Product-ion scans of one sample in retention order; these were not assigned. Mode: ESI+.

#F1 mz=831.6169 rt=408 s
- major (over 40%): 773.5801
- moderate (10 to 40%): 184.0720
- minor (up to 10%): 772.5719

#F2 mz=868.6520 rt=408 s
- major (over 40%): 810.5931
- moderate (10 to 40%): 184.0725 / 868.6442

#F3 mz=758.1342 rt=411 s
- major (over 40%): 184.0736

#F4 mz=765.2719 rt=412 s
- major (over 40%): 184.0729 / 185.0765 / 186.0778 / 580.5308
- moderate (10 to 40%): 187.0822 / 579.5273 / 624.5011 / 761.5855 / 762.5781
- minor (up to 10%): 760.5764

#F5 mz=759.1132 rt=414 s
- major (over 40%): 184.0733
- minor (up to 10%): 185.0754

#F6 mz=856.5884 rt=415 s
- major (over 40%): 856.5769
- moderate (10 to 40%): 673.5135 / 797.5041 / 798.5934
- minor (up to 10%): 184.0731 / 651.5289

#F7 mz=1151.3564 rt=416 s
- major (over 40%): 760.5806 / 782.5596
- moderate (10 to 40%): 761.5809 / 1151.3534
- minor (up to 10%): 184.0734 / 723.4904 / 762.5892 / 783.5634

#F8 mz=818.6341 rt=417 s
- major (over 40%): 760.5778
- moderate (10 to 40%): 184.0729

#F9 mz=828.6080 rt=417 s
- major (over 40%): 828.6048
- moderate (10 to 40%): 184.0730 / 770.5986
- minor (up to 10%): 811.5965

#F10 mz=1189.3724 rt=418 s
- major (over 40%): 760.5754 / 782.5604 / 786.5914 / 808.5764 / 810.5926 / 832.5766 / 1189.3606
- moderate (10 to 40%): 184.0726 / 758.5673 / 811.5847

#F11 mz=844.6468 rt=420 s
- major (over 40%): 786.5936
- moderate (10 to 40%): 184.0730 / 844.6443

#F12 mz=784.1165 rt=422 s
- major (over 40%): 184.0730
- minor (up to 10%): 760.5839 / 762.5817 / 782.5630

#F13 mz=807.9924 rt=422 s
- major (over 40%): 184.0732 / 786.5953 / 787.5983
- moderate (10 to 40%): 788.6020
- minor (up to 10%): 185.0766 / 625.5120 / 749.5021

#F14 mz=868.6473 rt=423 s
- major (over 40%): 810.5959
- moderate (10 to 40%): 184.0729 / 868.6464

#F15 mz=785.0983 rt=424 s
- major (over 40%): 184.0730
- moderate (10 to 40%): 782.5594
- minor (up to 10%): 185.0762 / 760.5789 / 761.5845 / 783.5638

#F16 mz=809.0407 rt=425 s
- major (over 40%): 184.0727 / 625.5123 / 749.5018
- moderate (10 to 40%): 603.5315 / 626.5118 / 750.5087 / 786.5959 / 787.5980 / 788.6002 / 789.6008

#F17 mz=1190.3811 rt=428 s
- major (over 40%): 786.5934 / 808.5757 / 1190.3726
- moderate (10 to 40%): 774.5956 / 787.5996 / 809.5793
- minor (up to 10%): 184.0731 / 259.1685 / 749.5058 / 810.5890

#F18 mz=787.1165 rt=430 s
- major (over 40%): 184.0730
- minor (up to 10%): 125.0000 / 185.0758

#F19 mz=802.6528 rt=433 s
- major (over 40%): 744.5839
- moderate (10 to 40%): 184.0732

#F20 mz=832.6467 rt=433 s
- major (over 40%): 774.5953
- moderate (10 to 40%): 184.0729 / 649.5104 / 773.4995

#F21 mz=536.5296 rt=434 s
- major (over 40%): 536.5228
- moderate (10 to 40%): 264.2672 / 265.2693 / 266.2743
- minor (up to 10%): 253.2705 / 282.2797 / 283.2794 / 284.2856 / 506.5214 / 518.5187

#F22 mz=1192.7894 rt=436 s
- major (over 40%): 1192.7985
- moderate (10 to 40%): 259.1671 / 1063.6520 / 1119.7108
- minor (up to 10%): 786.5998 / 787.5980 / 812.6138 / 813.6152 / 1007.5812 / 1175.7684

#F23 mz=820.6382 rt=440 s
- major (over 40%): 184.0735 / 762.5948

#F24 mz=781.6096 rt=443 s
- major (over 40%): 781.6097
- moderate (10 to 40%): 598.5478 / 722.5368
- minor (up to 10%): 184.0722 / 640.5646

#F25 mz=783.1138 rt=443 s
- major (over 40%): 184.0720
- moderate (10 to 40%): 723.5388 / 762.5974
- minor (up to 10%): 185.0750 / 599.5502 / 641.5516 / 642.5448 / 781.6131

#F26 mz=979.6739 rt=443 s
- major (over 40%): 785.6457
- moderate (10 to 40%): 184.0715 / 979.6699

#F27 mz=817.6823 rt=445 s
- major (over 40%): 759.6282
- moderate (10 to 40%): 184.0725
- minor (up to 10%): 759.5513

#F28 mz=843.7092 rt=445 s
- major (over 40%): 785.6438
- moderate (10 to 40%): 184.0726

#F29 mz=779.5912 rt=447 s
- major (over 40%): 387.2885 / 388.2894 / 638.5530
- moderate (10 to 40%): 361.2691 / 362.2745 / 392.2910 / 393.2942 / 721.5879
- minor (up to 10%): 418.3084 / 511.2970

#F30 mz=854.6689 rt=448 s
- major (over 40%): 796.6116
- moderate (10 to 40%): 184.0724 / 854.6615

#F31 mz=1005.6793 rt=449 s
- major (over 40%): 811.6589
- moderate (10 to 40%): 184.0721 / 1005.6851
- minor (up to 10%): 811.5904

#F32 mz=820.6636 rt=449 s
- major (over 40%): 762.5934
- moderate (10 to 40%): 184.0734

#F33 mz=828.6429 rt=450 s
- major (over 40%): 770.5973 / 828.6368
- moderate (10 to 40%): 184.0733

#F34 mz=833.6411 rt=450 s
- major (over 40%): 833.6425
- moderate (10 to 40%): 650.5784 / 774.5695
- minor (up to 10%): 775.6081

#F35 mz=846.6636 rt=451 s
- major (over 40%): 788.6071
- moderate (10 to 40%): 184.0735 / 846.6566

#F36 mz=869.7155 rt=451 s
- major (over 40%): 811.6592
- moderate (10 to 40%): 184.0730 / 869.7112

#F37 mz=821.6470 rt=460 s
- major (over 40%): 821.6396
- moderate (10 to 40%): 762.5679 / 763.5947
- minor (up to 10%): 184.0717 / 638.5773

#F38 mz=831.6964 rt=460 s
- major (over 40%): 773.6438 / 831.6879
- moderate (10 to 40%): 184.0730

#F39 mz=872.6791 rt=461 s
- major (over 40%): 814.6251
- moderate (10 to 40%): 184.0732 / 872.6689

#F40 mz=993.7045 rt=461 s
- major (over 40%): 799.6591
- moderate (10 to 40%): 184.0732

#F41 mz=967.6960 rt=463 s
- major (over 40%): 773.6421
- moderate (10 to 40%): 184.0727

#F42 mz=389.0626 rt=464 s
- major (over 40%): 195.0362
- moderate (10 to 40%): 116.9682 / 371.0527
- minor (up to 10%): 389.0651

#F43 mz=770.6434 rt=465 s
- major (over 40%): 184.0733 / 590.5791 / 752.6343
- moderate (10 to 40%): 236.2377
- minor (up to 10%): 250.2519 / 572.5693 / 608.5820 / 608.6053 / 629.5346 / 711.5600

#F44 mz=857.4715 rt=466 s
- major (over 40%): 799.6613
- moderate (10 to 40%): 184.0732 / 857.4764
- minor (up to 10%): 195.0355

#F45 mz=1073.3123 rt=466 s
- major (over 40%): 1073.3014
- moderate (10 to 40%): 355.0719 / 371.0968 / 1038.2692
- minor (up to 10%): 356.0670 / 372.0978 / 429.0876 / 445.1068 / 446.1182 / 879.4498

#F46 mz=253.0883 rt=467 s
- major (over 40%): 59.0634 / 116.9686 / 195.0356
- moderate (10 to 40%): 253.0891
- minor (up to 10%): 134.9788

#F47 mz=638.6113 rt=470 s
- major (over 40%): 603.5221
- moderate (10 to 40%): 338.2747 / 339.2837 / 340.2916 / 621.5295
- minor (up to 10%): 337.2715 / 341.2939

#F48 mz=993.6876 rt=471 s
- major (over 40%): 799.6564
- moderate (10 to 40%): 184.0722 / 933.6284 / 993.6760

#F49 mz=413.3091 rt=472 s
- major (over 40%): 413.3128
- moderate (10 to 40%): 162.9442 / 232.9825 / 293.0016 / 404.3048
- minor (up to 10%): 136.9302 / 250.9929 / 281.1971 / 311.0114 / 319.1936

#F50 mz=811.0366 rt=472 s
- major (over 40%): 627.5831 / 751.5729
- moderate (10 to 40%): 184.0734
- minor (up to 10%): 626.5785 / 750.5701 / 786.5897 / 792.6679

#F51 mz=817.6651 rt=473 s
- major (over 40%): 184.0730 / 759.5638
- moderate (10 to 40%): 185.0768 / 186.0773
- minor (up to 10%): 758.5619 / 799.6627 / 813.6788

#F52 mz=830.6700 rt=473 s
- major (over 40%): 772.6124 / 830.6625
- moderate (10 to 40%): 184.0730

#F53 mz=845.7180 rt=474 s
- major (over 40%): 787.6598
- moderate (10 to 40%): 184.0733 / 845.7126

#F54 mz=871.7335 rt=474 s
- major (over 40%): 813.6746
- moderate (10 to 40%): 184.0733 / 871.7285

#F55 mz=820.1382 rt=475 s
- major (over 40%): 820.1438
- moderate (10 to 40%): 762.5967
- minor (up to 10%): 184.0730 / 586.5910 / 604.5949 / 612.6058 / 626.5768 / 750.5775 / 761.5840 / 790.6111

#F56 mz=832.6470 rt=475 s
- major (over 40%): 774.6317 / 832.6566
- moderate (10 to 40%): 184.0733

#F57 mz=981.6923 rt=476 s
- major (over 40%): 787.6630
- moderate (10 to 40%): 184.0737 / 981.6875

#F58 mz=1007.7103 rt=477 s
- major (over 40%): 813.6782
- moderate (10 to 40%): 184.0734 / 1007.7024

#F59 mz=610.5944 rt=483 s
- major (over 40%): 575.4976
- moderate (10 to 40%): 59.0625 / 311.2567 / 313.2734 / 339.2861 / 415.0313 / 577.5098 / 592.5912 / 610.5932
- minor (up to 10%): 267.0012

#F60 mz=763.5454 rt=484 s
- major (over 40%): 184.0731 / 195.0361
- moderate (10 to 40%): 185.0761
- minor (up to 10%): 617.5109 / 761.1175

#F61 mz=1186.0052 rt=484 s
- major (over 40%): 591.4919 / 617.5071
- moderate (10 to 40%): 1186.0083

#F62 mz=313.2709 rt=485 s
- major (over 40%): 313.2747
- moderate (10 to 40%): 91.0558 / 149.0231
- minor (up to 10%): 57.0377 / 57.0727 / 85.1013 / 95.0882 / 205.0847 / 239.2325 / 257.2474

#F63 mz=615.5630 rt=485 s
- major (over 40%): 580.5249 / 615.5584
- moderate (10 to 40%): 313.2740 / 314.2756 / 315.2795 / 340.2921 / 341.2970 / 342.2975
- minor (up to 10%): 316.2816 / 598.5388

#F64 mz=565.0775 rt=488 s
- major (over 40%): 371.0510
- moderate (10 to 40%): 195.0360 / 329.0078
- minor (up to 10%): 310.9957 / 565.0843

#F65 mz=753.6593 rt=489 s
- major (over 40%): 753.6530
- moderate (10 to 40%): 693.4847
- minor (up to 10%): 59.0624 / 321.2083 / 377.2284 / 591.4858 / 633.4712 / 694.5010 / 723.5632 / 736.5829

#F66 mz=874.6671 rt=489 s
- major (over 40%): 816.6390 / 874.6587
- moderate (10 to 40%): 184.0730

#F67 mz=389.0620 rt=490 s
- major (over 40%): 195.0364
- moderate (10 to 40%): 116.9685 / 371.0534
- minor (up to 10%): 389.0648

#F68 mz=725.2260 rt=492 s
- major (over 40%): 725.2239
- moderate (10 to 40%): 59.0634 / 195.0356 / 427.0115 / 621.0352 / 643.5112 / 664.9922
- minor (up to 10%): 449.0060 / 603.0280 / 666.4799

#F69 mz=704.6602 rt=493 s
- major (over 40%): 704.6628
- moderate (10 to 40%): 59.0632
- minor (up to 10%): 86.1005 / 124.9991 / 184.0733 / 185.0728 / 628.5916 / 628.6130 / 646.5942 / 702.4025

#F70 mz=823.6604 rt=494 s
- major (over 40%): 823.6577
- moderate (10 to 40%): 640.5961 / 764.5877

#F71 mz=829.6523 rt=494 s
- major (over 40%): 184.0728 / 811.6755 / 823.6580
- moderate (10 to 40%): 185.0757 / 631.6153 / 649.6271 / 764.5859
- minor (up to 10%): 264.2701 / 640.5889 / 776.5707

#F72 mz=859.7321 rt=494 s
- major (over 40%): 801.6777
- moderate (10 to 40%): 184.0729 / 859.7249

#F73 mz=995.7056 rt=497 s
- major (over 40%): 801.6735
- moderate (10 to 40%): 184.0728 / 995.7034

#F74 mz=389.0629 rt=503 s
- major (over 40%): 195.0359
- moderate (10 to 40%): 116.9683 / 371.0536
- minor (up to 10%): 389.0629

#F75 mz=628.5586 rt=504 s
- major (over 40%): 355.2827 / 383.3141 / 523.4695 / 628.5493
- moderate (10 to 40%): 411.3480 / 593.5392
- minor (up to 10%): 100.1129 / 355.0675 / 467.4076 / 495.4333

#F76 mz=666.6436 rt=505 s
- major (over 40%): 666.6375
- moderate (10 to 40%): 311.2930 / 369.3461 / 648.6201
- minor (up to 10%): 59.0629 / 264.2673 / 337.2747 / 368.3238 / 631.5615 / 649.5472

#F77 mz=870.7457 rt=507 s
- major (over 40%): 812.6138 / 870.7390
- moderate (10 to 40%): 184.0730 / 852.7234
- minor (up to 10%): 185.0764 / 794.6634 / 794.6966 / 810.6511 / 837.6683 / 853.7192

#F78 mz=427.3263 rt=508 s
- major (over 40%): 427.3262
- moderate (10 to 40%): 118.9208 / 162.9445 / 264.2689 / 295.2039 / 324.3251 / 418.3230
- minor (up to 10%): 136.9303 / 162.9660 / 232.9917

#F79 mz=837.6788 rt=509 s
- major (over 40%): 837.6733
- moderate (10 to 40%): 654.6102 / 778.6010

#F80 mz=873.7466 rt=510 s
- major (over 40%): 815.6926
- moderate (10 to 40%): 184.0728 / 873.7466

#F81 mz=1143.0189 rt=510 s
- major (over 40%): 579.5286
- moderate (10 to 40%): 529.4581 / 614.5656 / 1125.9989
- minor (up to 10%): 597.5425 / 1143.0253

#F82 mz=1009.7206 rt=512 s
- major (over 40%): 815.6948
- moderate (10 to 40%): 184.0732 / 1009.7182

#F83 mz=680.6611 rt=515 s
- major (over 40%): 680.6603
- moderate (10 to 40%): 59.0632 / 383.3139 / 407.3141 / 575.4979 / 663.4483
- minor (up to 10%): 495.2619 / 551.3255 / 604.6005 / 607.3874

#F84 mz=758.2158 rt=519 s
- major (over 40%): 758.2151
- moderate (10 to 40%): 184.0738 / 281.0507 / 503.1046
- minor (up to 10%): 221.0819 / 299.0617 / 341.0182 / 355.0698 / 415.0351 / 429.0870

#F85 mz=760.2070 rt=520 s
- major (over 40%): 760.2117
- moderate (10 to 40%): 184.0734
- minor (up to 10%): 281.0504 / 283.0479 / 341.0168 / 343.0162 / 371.0510 / 431.0861 / 503.1053 / 505.1035

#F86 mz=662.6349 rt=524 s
- major (over 40%): 644.6286
- moderate (10 to 40%): 264.2666 / 278.2835 / 662.6370
- minor (up to 10%): 626.6164

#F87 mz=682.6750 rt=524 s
- major (over 40%): 682.6770
- moderate (10 to 40%): 59.0623 / 619.6249
- minor (up to 10%): 264.2678 / 369.3445 / 618.6025 / 624.6125 / 637.6320 / 647.5725 / 665.4512

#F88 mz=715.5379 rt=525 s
- major (over 40%): 633.5411 / 680.5841
- moderate (10 to 40%): 341.3053 / 342.3061 / 413.3181 / 414.3275 / 698.5973 / 715.5408
- minor (up to 10%): 396.3108 / 655.5151

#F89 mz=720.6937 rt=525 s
- major (over 40%): 720.6925
- moderate (10 to 40%): 59.0632 / 579.5305
- minor (up to 10%): 184.0729 / 369.3479 / 369.3676 / 619.4927 / 635.5461 / 644.6306 / 662.6370

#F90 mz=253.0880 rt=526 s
- major (over 40%): 59.0637 / 116.9687 / 195.0367
- minor (up to 10%): 134.9786 / 253.0920

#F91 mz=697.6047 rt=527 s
- major (over 40%): 697.5985
- moderate (10 to 40%): 59.0629 / 369.3481 / 370.3533 / 582.5374
- minor (up to 10%): 293.2082 / 293.2176 / 294.2148 / 311.2224 / 680.5641

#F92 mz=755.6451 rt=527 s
- major (over 40%): 755.6425
- moderate (10 to 40%): 695.5116
- minor (up to 10%): 59.0626 / 453.3585 / 454.3554 / 482.3833 / 635.4729 / 670.6017 / 696.5132 / 720.5858

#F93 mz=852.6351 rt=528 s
- major (over 40%): 184.0730 / 658.6039 / 793.6190
- moderate (10 to 40%): 669.6258
- minor (up to 10%): 217.0179

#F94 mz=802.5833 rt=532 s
- major (over 40%): 184.0726 / 341.3036 / 359.3143 / 427.2474
- moderate (10 to 40%): 185.0766 / 267.2682 / 483.3862 / 785.5535 / 802.5755
- minor (up to 10%): 607.5744

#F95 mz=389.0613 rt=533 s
- major (over 40%): 195.0367
- moderate (10 to 40%): 116.9685 / 371.0553
- minor (up to 10%): 134.9787 / 389.0667

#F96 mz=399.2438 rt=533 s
- major (over 40%): 399.2439
- moderate (10 to 40%): 199.0692 / 299.1631 / 343.1377 / 381.3039
- minor (up to 10%): 83.0889 / 101.0998 / 107.0849 / 299.1501

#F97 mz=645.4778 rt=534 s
- major (over 40%): 610.5724
- moderate (10 to 40%): 343.3107 / 609.5694
- minor (up to 10%): 342.3076 / 344.3141 / 608.5657

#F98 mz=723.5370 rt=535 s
- major (over 40%): 723.5378
- moderate (10 to 40%): 323.2242 / 663.5184
- minor (up to 10%): 341.2339 / 379.2494 / 397.2590 / 607.4924 / 681.5319 / 706.5007

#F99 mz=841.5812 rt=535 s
- major (over 40%): 217.0172 / 647.5532 / 841.5782
- minor (up to 10%): 184.0727

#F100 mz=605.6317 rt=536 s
- major (over 40%): 217.0186 / 411.0420
- moderate (10 to 40%): 85.1026 / 123.1143 / 195.0317 / 412.0496
- minor (up to 10%): 237.0854 / 297.1363 / 442.3353

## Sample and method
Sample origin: Homo sapiens
Method: positive mode QTOF
Clinical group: healthy control
Material: fasted plasma
Study: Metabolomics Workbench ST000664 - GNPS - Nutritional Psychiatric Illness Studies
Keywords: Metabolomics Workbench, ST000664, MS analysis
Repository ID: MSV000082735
